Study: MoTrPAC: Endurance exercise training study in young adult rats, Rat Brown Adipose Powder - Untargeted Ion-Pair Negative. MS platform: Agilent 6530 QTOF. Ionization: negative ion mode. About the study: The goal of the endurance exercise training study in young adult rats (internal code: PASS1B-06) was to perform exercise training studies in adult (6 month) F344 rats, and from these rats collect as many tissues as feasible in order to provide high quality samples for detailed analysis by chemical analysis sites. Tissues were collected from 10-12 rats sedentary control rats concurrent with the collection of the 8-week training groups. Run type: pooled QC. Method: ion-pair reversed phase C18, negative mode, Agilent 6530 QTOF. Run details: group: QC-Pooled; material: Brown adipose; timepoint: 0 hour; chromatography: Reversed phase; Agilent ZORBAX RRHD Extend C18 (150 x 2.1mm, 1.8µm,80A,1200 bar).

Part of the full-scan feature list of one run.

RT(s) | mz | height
645 | 1035.174 | 5.7e3
645 | 885.093 | 3.8e3
645 | 506.087 | 2.8e3
646 | 976.087 | 6.1e3
646 | 1061.064 | 3.3e3
647 | 621.038 | 6.2e3
647 | 507.994 | 3.1e3
648 | 558.900 | 3.6e3
648 | 934.188 | 2.2e3
653 | 590.943 | 2.8e3
655 | 1057.950 | 6.1e3
655 | 628.914 | 4.3e3
655 | 624.905 | 4.1e3
656 | 989.957 | 3.3e3
656 | 529.976 | 2.6e3
657 | 561.908 | 5.0e3
657 | 1028.983 | 2.9e3
657 | 1045.959 | 2.4e3
657 | 1090.886 | 2.3e3
658 | 1072.914 | 8.4e3
658 | 521.007 | 6.6e3
658 | 771.947 | 4.1e3
658 | 563.905 | 2.9e3
658 | 587.979 | 2.4e3
658 | 524.963 | 2.4e3
659 | 1068.904 | 9.6e3
659 | 1042.950 | 3.9e3
659 | 1028.004 | 3.5e3
659 | 625.939 | 3.3e3
659 | 1159.043 | 3.3e3
659 | 1035.469 | 3.1e3
659 | 623.924 | 2.2e3
660 | 835.042 | 4.8e3
661 | 1058.951 | 3.2e3
661 | 1063.903 | 2.6e3
662 | 739.203 | 4.7e3
662 | 618.921 | 3.1e3
663 | 1087.878 | 5.7e3
663 | 549.953 | 4.2e3
663 | 590.958 | 3.9e3
663 | 613.951 | 2.4e3
664 | 621.900 | 8.7e3
664 | 1078.929 | 8.5e3
664 | 748.114 | 4.4e3
664 | 1100.911 | 3.8e3
665 | 462.192 | 5.2e3
666 | 634.930 | 7.0e3
666 | 643.879 | 2.9e3
666 | 1122.894 | 2.9e3
666 | 824.180 | 2.4e3
667 | 719.908 | 6.1e3
667 | 426.022 | 4.4e3
667 | 889.864 | 2.9e3
667 | 697.926 | 2.5e3
668 | 804.885 | 3.7e3
668 | 772.178 | 3.0e3
669 | 146.966 | 1.1e4
669 | 974.840 | 2.4e3
671 | 749.925 | 6.2e3
671 | 486.877 | 2.9e3
672 | 187.008 | 3.4e3
672 | 401.899 | 3.0e3
673 | 115.921 | 7.4e3
673 | 194.989 | 5.7e3
673 | 395.149 | 4.9e3
673 | 161.914 | 4.5e3
673 | 116.928 | 3.2e3
673 | 571.854 | 2.3e3
673 | 379.297 | 2.3e3
674 | 800.144 | 9.3e3
674 | 100.934 | 6.9e3
674 | 63.993 | 6.4e3
674 | 131.945 | 5.4e3
674 | 590.963 | 4.0e3
674 | 241.010 | 3.7e3
674 | 823.120 | 2.8e3
674 | 792.175 | 2.7e3
674 | 162.983 | 2.4e3
674 | 822.127 | 2.3e3
675 | 951.134 | 6.5e3
675 | 1042.220 | 4.7e3
675 | 126.989 | 3.6e3
675 | 133.924 | 2.5e3
675 | 945.132 | 2.4e3
676 | 1146.069 | 6.7e3
676 | 62.988 | 3.4e3
677 | 561.540 | 3.8e3
677 | 125.983 | 2.3e3
678 | 1137.119 | 1.1e4
678 | 328.199 | 8.0e3
678 | 1159.101 | 6.5e3
678 | 226.996 | 4.6e3
678 | 1108.624 | 2.9e3
679 | 1072.680 | 1.2e4
679 | 546.075 | 7.2e3
679 | 1097.630 | 6.8e3
679 | 1104.146 | 5.7e3
680 | 1093.658 | 1.1e4
680 | 1131.102 | 2.4e3
680 | 1115.643 | 2.4e3
681 | 59.014 | 9.6e3
682 | 940.619 | 8.8e3
682 | 1014.149 | 6.6e3
682 | 941.120 | 4.8e3
682 | 951.611 | 3.4e3
683 | 382.549 | 3.1e3
683 | 799.083 | 2.4e3
684 | 1182.631 | 7.2e3
684 | 852.137 | 7.0e3
684 | 999.316 | 4.8e3
684 | 1171.639 | 4.8e3
684 | 1193.622 | 4.6e3
684 | 867.042 | 2.9e3
684 | 886.059 | 2.6e3
684 | 889.027 | 2.2e3
685 | 798.091 | 2.2e3
686 | 1064.996 | 6.0e3
686 | 1149.974 | 4.0e3
686 | 346.055 | 2.6e3
687 | 415.210 | 2.4e3
688 | 634.927 | 2.4e3
689 | 402.296 | 6.1e3
689 | 399.321 | 5.3e3
689 | 549.167 | 2.7e3
690 | 937.056 | 8.6e3
690 | 915.075 | 7.3e3
690 | 1022.033 | 5.0e3
690 | 1191.987 | 2.9e3
690 | 432.180 | 2.4e3
691 | 852.091 | 8.4e3
691 | 1055.344 | 3.6e3
691 | 1107.012 | 3.5e3
691 | 339.301 | 2.8e3
693 | 366.265 | 9.8e3
693 | 369.239 | 2.6e3
694 | 818.011 | 5.2e3
695 | 866.156 | 5.1e3
695 | 637.286 | 2.3e3
700 | 1144.170 | 5.5e3
700 | 1166.152 | 3.1e3
700 | 343.261 | 2.2e3
701 | 212.979 | 1.1e4
702 | 477.184 | 5.7e3
702 | 168.990 | 5.1e3
705 | 784.149 | 1.1e4
705 | 357.312 | 3.8e3
707 | 201.023 | 1.1e4
707 | 756.183 | 3.6e3
709 | 725.117 | 8.9e3
710 | 822.133 | 4.0e3
710 | 485.334 | 2.9e3
712 | 339.302 | 1.1e4
714 | 955.970 | 4.0e3
714 | 1062.017 | 2.9e3
715 | 244.986 | 4.5e3
715 | 180.990 | 2.9e3
717 | 1166.698 | 2.5e3
719 | 401.899 | 6.1e3
719 | 343.261 | 4.0e3
720 | 996.743 | 4.1e3
722 | 1081.720 | 3.3e3
722 | 880.175 | 2.3e3
723 | 357.312 | 3.7e3
724 | 826.787 | 5.1e3
725 | 571.854 | 7.2e3
725 | 741.809 | 6.9e3
725 | 656.832 | 6.6e3
725 | 911.765 | 4.6e3
727 | 432.272 | 6.8e3
728 | 141.017 | 2.4e3
729 | 465.989 | 3.1e3
729 | 990.725 | 2.8e3
729 | 387.026 | 2.4e3
729 | 143.992 | 2.2e3
730 | 858.132 | 6.3e3
730 | 463.016 | 3.9e3
730 | 383.985 | 3.5e3
731 | 381.010 | 5.2e3
731 | 301.981 | 3.1e3
731 | 937.091 | 2.5e3
732 | 299.007 | 4.8e3
733 | 217.003 | 8.1e3
733 | 222.952 | 4.6e3
733 | 374.993 | 3.8e3
733 | 644.798 | 3.2e3
733 | 729.776 | 2.8e3
733 | 377.967 | 2.6e3
734 | 310.905 | 6.8e3
734 | 219.978 | 5.9e3
734 | 559.820 | 2.9e3
735 | 389.240 | 3.8e3
735 | 480.860 | 3.7e3
735 | 814.753 | 2.6e3
736 | 395.882 | 6.3e3
737 | 565.838 | 4.6e3
737 | 848.149 | 2.2e3
738 | 430.330 | 3.7e3
738 | 984.707 | 2.2e3
739 | 427.354 | 2.5e3
739 | 386.229 | 2.3e3
